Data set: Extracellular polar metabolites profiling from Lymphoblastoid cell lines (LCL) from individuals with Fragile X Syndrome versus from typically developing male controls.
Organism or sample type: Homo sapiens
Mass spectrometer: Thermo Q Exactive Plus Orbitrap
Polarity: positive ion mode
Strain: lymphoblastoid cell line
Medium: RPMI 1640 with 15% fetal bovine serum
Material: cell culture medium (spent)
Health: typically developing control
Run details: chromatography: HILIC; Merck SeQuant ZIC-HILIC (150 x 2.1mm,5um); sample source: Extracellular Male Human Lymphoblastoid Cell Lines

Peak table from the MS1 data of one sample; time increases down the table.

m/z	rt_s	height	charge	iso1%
192.175	837	2.2e4	-	-
152.100	838	3.3e4	-	-
74.091	838	3.0e4	-	-
234.917	838	2.9e4	-	-
221.074	838	2.8e4	-	-
124.038	838	2.7e4	-	-
172.112	838	2.4e4	-	-
123.055	840	3.3e5	1	8
155.106	840	2.4e4	-	-
340.267	841	3.5e4	-	-
155.920	841	3.1e4	-	-
131.081	841	2.9e4	-	-
215.979	841	2.7e4	-	-
212.085	841	2.3e4	-	-
182.118	843	3.0e4	-	-
120.102	843	2.7e4	-	-
168.138	843	2.6e4	-	-
130.154	844	4.8e4	-	-
142.052	844	3.2e4	-	-
123.092	844	2.7e4	-	-
193.122	844	2.4e4	-	-
125.071	846	4.5e5	-	-
130.163	846	4.7e4	-	-
166.123	846	2.9e4	-	-
237.987	846	2.3e4	-	-
127.050	846	2.2e4	-	-
241.952	847	2.6e4	-	-
168.946	847	2.1e4	-	-
141.091	849	3.0e4	-	-
168.025	850	2.9e4	-	-
102.055	850	2.9e4	-	-
236.164	850	2.7e4	-	-
188.107	850	2.5e4	-	-
268.176	850	2.4e4	-	-
244.097	853	7.7e4	-	-
183.028	853	4.2e4	-	-
148.087	853	2.2e4	-	-
284.927	855	2.9e4	-	-
154.097	855	2.9e4	-	-
215.979	855	2.8e4	-	-
126.041	855	1.9e4	-	-
130.154	856	4.8e4	-	-
250.051	856	4.7e4	-	-
124.059	856	2.9e4	-	-
123.007	856	2.4e4	-	-
232.169	856	2.4e4	-	-
154.912	856	2.1e4	-	-
242.999	857	3.3e4	-	-
186.149	857	2.9e4	-	-
111.081	857	1.9e4	-	-
131.070	857	1.8e4	-	-
133.101	859	2.9e4	-	-
178.107	859	2.5e4	-	-
230.175	860	2.7e4	-	-
183.101	860	2.0e4	-	-
168.065	862	3.2e4	-	-
128.101	862	2.8e4	-	-
97.065	862	2.3e4	-	-
117.074	862	2.1e4	-	-
199.133	862	1.9e4	-	-
124.041	863	3.3e5	-	-
130.155	863	4.4e4	-	-
213.148	863	2.8e4	-	-
133.076	863	2.5e4	-	-
168.946	863	2.4e4	-	-
373.321	863	2.3e4	-	-
259.963	863	2.2e4	-	-
182.081	863	2.0e4	-	-
220.206	865	2.7e4	-	-
122.060	865	2.3e4	-	-
132.077	866	3.5e4	-	-
170.092	866	3.5e4	-	-
322.258	866	3.3e4	-	-
220.169	866	2.4e4	-	-
185.117	866	2.3e4	-	-
203.183	866	2.2e4	-	-
164.092	866	2.1e4	-	-
206.067	868	2.8e4	-	-
74.095	869	9.6e4	-	-
280.162	869	3.4e4	-	-
167.047	869	3.3e4	-	-
131.165	869	2.6e4	-	-
186.185	869	2.3e4	-	-
204.007	869	2.2e4	-	-
198.124	869	2.1e4	-	-
131.082	869	2.0e4	-	-
188.941	871	3.1e4	-	-
123.007	871	3.0e4	-	-
200.164	871	2.8e4	-	-
519.370	872	3.0e4	-	-
172.146	872	2.7e4	-	-
213.094	872	2.5e4	-	-
134.060	872	2.2e4	-	-
127.075	872	1.9e4	-	-
221.023	874	4.2e4	-	-
199.996	874	3.3e4	-	-
130.154	875	4.9e4	-	-
115.954	875	2.7e4	-	-
201.160	875	2.0e4	-	-
239.128	877	2.8e4	-	-
198.112	877	2.4e4	-	-
84.064	877	2.3e4	-	-
181.097	877	1.9e4	-	-
237.954	878	4.2e4	-	-
215.158	878	3.2e4	-	-
243.913	878	3.0e4	-	-
184.169	878	2.7e4	-	-
155.106	878	2.7e4	-	-
184.133	878	2.6e4	-	-
153.077	878	2.2e4	-	-
97.065	879	3.0e4	-	-
179.091	879	2.6e4	-	-
242.879	879	2.3e4	-	-
120.066	879	2.1e4	-	-
130.164	881	4.9e4	-	-
222.965	881	4.8e4	-	-
610.183	881	3.1e4	-	-
240.918	882	3.2e4	-	-
144.077	882	2.9e4	-	-
206.139	882	2.7e4	-	-
164.128	882	2.5e4	-	-
124.041	884	3.2e5	1	10
172.112	884	3.2e4	-	-
136.112	884	2.7e4	-	-
133.076	884	2.5e4	-	-
221.074	884	2.4e4	-	-
95.050	884	2.4e4	-	-
150.112	884	2.3e4	-	-
100.112	885	4.5e5	-	-
108.058	885	4.0e4	-	-
168.946	885	2.9e4	-	-
185.165	885	2.9e4	-	-
199.041	885	2.7e4	-	-
162.907	885	2.5e4	-	-
138.103	887	3.5e4	-	-
166.123	887	3.2e4	-	-
179.126	887	2.8e4	-	-
220.206	887	2.5e4	-	-
163.033	887	2.5e4	-	-
176.092	887	2.4e4	-	-
123.055	888	3.5e5	-	-
133.101	888	3.3e4	-	-
182.117	888	3.0e4	-	-
192.102	888	2.6e4	-	-
160.133	888	2.5e4	-	-
131.070	888	2.4e4	-	-
184.133	888	2.3e4	-	-
108.081	890	3.7e4	-	-
75.103	890	3.1e4	-	-
148.087	890	3.1e4	-	-
149.096	890	2.4e4	-	-
185.128	890	2.1e4	-	-
181.031	893	1.2e5	-	-
157.108	893	5.4e4	-	-
131.081	893	2.7e4	-	-
202.918	893	2.7e4	-	-
129.139	893	2.5e4	-	-
194.154	893	2.3e4	-	-
100.112	894	4.0e5	-	-
120.081	894	1.4e5	-	-
165.102	894	3.0e4	-	-
196.064	894	2.7e4	-	-
519.370	894	2.6e4	-	-
179.091	896	3.8e4	-	-
74.103	896	2.9e4	-	-
121.101	896	2.5e4	-	-
158.992	896	2.2e4	-	-
686.200	897	4.0e4	-	-
119.040	897	3.5e4	-	-
183.101	897	2.4e4	-	-
110.097	897	2.2e4	-	-
179.997	898	3.7e4	-	-
150.055	898	2.7e4	-	-
171.157	898	2.2e4	-	-
89.073	900	3.1e4	-	-
155.106	900	3.0e4	-	-
136.112	900	2.4e4	-	-
197.101	900	2.3e4	-	-
236.164	900	2.1e4	-	-
123.055	903	4.0e5	-	-
130.154	904	5.7e4	-	-
232.169	904	2.8e4	-	-
74.102	904	2.7e4	-	-
212.084	904	2.7e4	-	-
95.049	904	2.5e4	-	-
105.070	904	2.4e4	-	-
279.101	906	3.7e4	-	-
172.112	906	3.2e4	-	-
205.004	906	2.9e4	-	-
188.092	906	2.5e4	-	-
374.903	906	2.2e4	-	-
124.041	907	3.1e5	-	-
130.032	907	3.4e4	-	-
175.131	907	2.7e4	-	-
163.033	907	2.4e4	-	-
198.112	909	2.9e4	-	-
181.097	909	2.2e4	-	-
164.128	910	3.2e4	-	-
186.185	910	3.1e4	-	-
174.112	910	3.0e4	-	-
